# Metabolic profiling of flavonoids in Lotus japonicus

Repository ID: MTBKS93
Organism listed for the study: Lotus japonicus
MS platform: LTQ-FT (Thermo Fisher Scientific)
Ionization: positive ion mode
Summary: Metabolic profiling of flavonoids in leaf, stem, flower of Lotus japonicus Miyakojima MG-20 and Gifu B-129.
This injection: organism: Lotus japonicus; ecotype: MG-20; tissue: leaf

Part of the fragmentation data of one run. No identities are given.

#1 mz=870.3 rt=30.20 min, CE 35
(276.0 53) / (287.0 95) / (433.0 66) / (438.1 999) / (439.1 228)

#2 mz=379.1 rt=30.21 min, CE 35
(185.0 323) / (309.9 999) / (310.9 127) / (311.9 287)

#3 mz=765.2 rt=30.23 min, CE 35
(379.1 760) / (380.0 57) / (409.0 999) / (410.0 51)

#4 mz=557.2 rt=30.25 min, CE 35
(244.0 147) / (261.8 216) / (377.8 627) / (378.8 76) / (462.1 48) / (471.5 67) / (540.0 999) / (541.0 173)

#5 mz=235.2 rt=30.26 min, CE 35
(86.0 999) / (87.0 57)

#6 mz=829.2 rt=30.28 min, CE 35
(287.0 999) / (432.9 955)

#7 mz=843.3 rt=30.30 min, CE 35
(287.0 999) / (433.0 969) / (478.0 52) / (594.8 90) / (710.7 43) / (824.2 42) / (824.8 122) / (832.8 51)

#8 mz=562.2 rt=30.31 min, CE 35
(282.0 153) / (400.0 703) / (401.0 136) / (428.0 80) / (446.1 999) / (447.1 192) / (474.4 42) / (544.1 70)

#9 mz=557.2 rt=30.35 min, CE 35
(243.9 149) / (261.8 196) / (377.8 585) / (504.0 62) / (540.0 999) / (541.0 116)

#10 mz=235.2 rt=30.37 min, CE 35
(85.9 999) / (86.9 60)

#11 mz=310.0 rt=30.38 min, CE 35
(175.0 46) / (176.9 185) / (201.9 177) / (202.9 48) / (203.9 190) / (208.0 77) / (209.0 62) / (211.0 47) / (239.9 46) / (243.9 330) / (245.0 200) / (246.0 738) / (247.0 169) / (266.9 67) / (267.8 627) / (268.9 57) / (280.7 102) / (280.9 105) / (281.9 999) / (283.0 130) / (289.5 830) / (290.0 96)

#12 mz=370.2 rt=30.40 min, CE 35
(177.0 167) / (335.0 999) / (352.6 766)

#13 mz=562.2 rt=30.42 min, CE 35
(282.0 164) / (400.0 717) / (401.0 155) / (428.1 63) / (446.0 999) / (447.1 275) / (474.1 90) / (474.3 96) / (474.8 45) / (475.1 89) / (475.5 71) / (513.1 45) / (544.0 60) / (544.3 44)

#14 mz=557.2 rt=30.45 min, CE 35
(244.0 237) / (245.0 42) / (261.7 145) / (261.9 148) / (310.1 65) / (377.7 682) / (378.5 44) / (378.8 107) / (443.9 61) / (462.3 61) / (471.5 94) / (504.1 251) / (505.1 46) / (539.0 43) / (540.0 999) / (541.0 170)

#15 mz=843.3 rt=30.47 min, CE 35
(287.0 994) / (432.9 999) / (594.8 152) / (680.9 323) / (711.2 43) / (738.1 42) / (824.3 60) / (824.8 179) / (832.8 42)

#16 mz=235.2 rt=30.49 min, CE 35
(85.9 999) / (86.9 52)

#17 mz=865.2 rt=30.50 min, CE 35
(430.0 87) / (431.0 65) / (433.1 288) / (434.0 65) / (675.1 45) / (719.0 999) / (720.1 389) / (721.1 77) / (821.1 67)

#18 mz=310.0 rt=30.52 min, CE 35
(176.8 60) / (176.9 70) / (201.7 78) / (202.0 102) / (203.0 61) / (204.0 266) / (208.0 40) / (209.0 80) / (209.9 57) / (224.9 44) / (239.9 48) / (243.9 293) / (245.0 209) / (246.0 657) / (247.0 210) / (266.9 60) / (267.9 629) / (268.9 68) / (279.1 99) / (281.0 129) / (281.9 999) / (282.9 115) / (289.5 63)

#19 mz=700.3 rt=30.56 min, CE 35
(251.1 49) / (279.1 102) / (286.9 51) / (287.1 72) / (288.0 67) / (289.0 72) / (291.0 46) / (311.0 677) / (312.1 53) / (323.0 572) / (324.0 65) / (340.9 545) / (341.9 63) / (490.8 78) / (502.9 999) / (503.5 95) / (503.9 121) / (537.0 51) / (537.3 44) / (570.1 42)

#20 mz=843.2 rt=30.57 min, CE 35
(287.0 544) / (432.9 488) / (534.9 63) / (680.9 999) / (681.9 94)

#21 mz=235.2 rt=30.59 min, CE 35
(85.9 999) / (86.9 49)

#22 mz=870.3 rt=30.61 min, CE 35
(287.1 46) / (433.0 42) / (438.1 999) / (439.1 216) / (852.3 73) / (852.8 45) / (853.2 59)

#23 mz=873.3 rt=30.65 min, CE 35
(287.0 999) / (432.9 827) / (438.1 116) / (439.1 102) / (853.3 58) / (854.0 42)

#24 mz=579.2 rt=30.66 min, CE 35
(271.0 492) / (272.0 79) / (417.0 999) / (417.9 200)

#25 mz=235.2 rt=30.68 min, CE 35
(85.9 999) / (86.9 52)

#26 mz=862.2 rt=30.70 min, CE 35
(268.0 139) / (287.0 76) / (430.0 999) / (431.0 153) / (432.8 44) / (433.0 45) / (473.1 53) / (842.3 80) / (842.9 72) / (843.2 45)

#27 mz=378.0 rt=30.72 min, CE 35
(307.8 54) / (308.9 139) / (309.9 999) / (310.9 115)

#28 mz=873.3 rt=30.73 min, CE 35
(287.0 999) / (433.0 928) / (853.3 50)

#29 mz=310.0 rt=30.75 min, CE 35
(174.9 51) / (176.9 55) / (201.8 110) / (203.9 234) / (209.0 69) / (210.0 54) / (211.0 41) / (239.9 54) / (244.0 373) / (245.0 201) / (246.0 610) / (247.0 145) / (266.8 76) / (267.8 575) / (268.8 53) / (280.9 142) / (281.9 999) / (283.0 127)

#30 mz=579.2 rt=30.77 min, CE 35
(271.0 533) / (272.0 79) / (417.0 999) / (418.0 195)

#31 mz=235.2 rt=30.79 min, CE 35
(85.9 999) / (87.0 64)

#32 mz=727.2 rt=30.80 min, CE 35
(287.0 470) / (375.0 73) / (432.9 999) / (449.0 99) / (581.0 55) / (594.8 263)

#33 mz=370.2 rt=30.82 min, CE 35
(177.0 266) / (280.1 67) / (335.0 999) / (336.0 55) / (352.7 968) / (353.7 42) / (353.9 40)

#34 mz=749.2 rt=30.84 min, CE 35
(317.1 313) / (397.0 50) / (603.0 999) / (604.0 242) / (729.0 41)

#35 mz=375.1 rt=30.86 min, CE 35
(199.0 434) / (241.0 74) / (307.9 999) / (329.1 50) / (339.0 42) / (357.1 44)

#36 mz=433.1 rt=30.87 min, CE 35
(286.9 999) / (288.0 137)

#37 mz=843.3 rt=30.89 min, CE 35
(287.0 950) / (433.0 999)

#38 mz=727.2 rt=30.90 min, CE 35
(287.0 408) / (432.9 999) / (449.0 86) / (581.1 56) / (594.9 249)

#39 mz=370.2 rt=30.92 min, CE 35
(176.9 245) / (335.0 999) / (352.7 992)

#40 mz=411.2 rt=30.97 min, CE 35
(185.0 306) / (201.0 306) / (202.9 999) / (203.4 157) / (231.0 152) / (231.2 175) / (249.1 420) / (278.8 144) / (286.9 197) / (305.4 189) / (306.1 154) / (306.3 174) / (319.6 167) / (325.1 311) / (327.1 340) / (338.4 188) / (343.8 167) / (344.1 128) / (353.1 171) / (355.1 514) / (390.8 141) / (391.0 155) / (393.1 600) / (393.9 183) / (394.1 213) / (394.5 137) / (395.1 163) / (400.7 153)

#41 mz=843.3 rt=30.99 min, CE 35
(287.0 914) / (433.0 999) / (696.9 47)

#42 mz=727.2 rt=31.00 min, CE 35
(287.1 417) / (433.0 999) / (594.8 327)

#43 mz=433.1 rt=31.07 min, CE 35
(286.9 999) / (288.0 143)

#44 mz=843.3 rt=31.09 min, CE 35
(287.0 957) / (433.0 999)

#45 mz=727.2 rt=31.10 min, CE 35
(287.0 455) / (433.0 999) / (594.8 398)

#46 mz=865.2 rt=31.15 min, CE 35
(433.1 220) / (719.1 999) / (720.1 312) / (721.1 71)

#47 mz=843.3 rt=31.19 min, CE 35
(287.0 999) / (432.9 878) / (594.8 45) / (832.9 41)

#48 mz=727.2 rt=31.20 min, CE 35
(287.0 397) / (433.0 999) / (594.9 360)

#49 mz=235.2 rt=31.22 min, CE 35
(85.9 999) / (87.0 50) / (214.0 42)

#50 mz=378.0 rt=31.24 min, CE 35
(307.9 50) / (308.9 148) / (309.9 999) / (310.9 122)

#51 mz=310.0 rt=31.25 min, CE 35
(174.9 44) / (176.9 69) / (180.0 49) / (201.9 126) / (203.9 220) / (208.0 66) / (209.0 93) / (210.0 55) / (239.9 48) / (243.9 273) / (245.0 200) / (246.0 660) / (247.0 164) / (266.9 69) / (267.8 544) / (268.9 73) / (281.0 126) / (281.9 999) / (283.0 99)
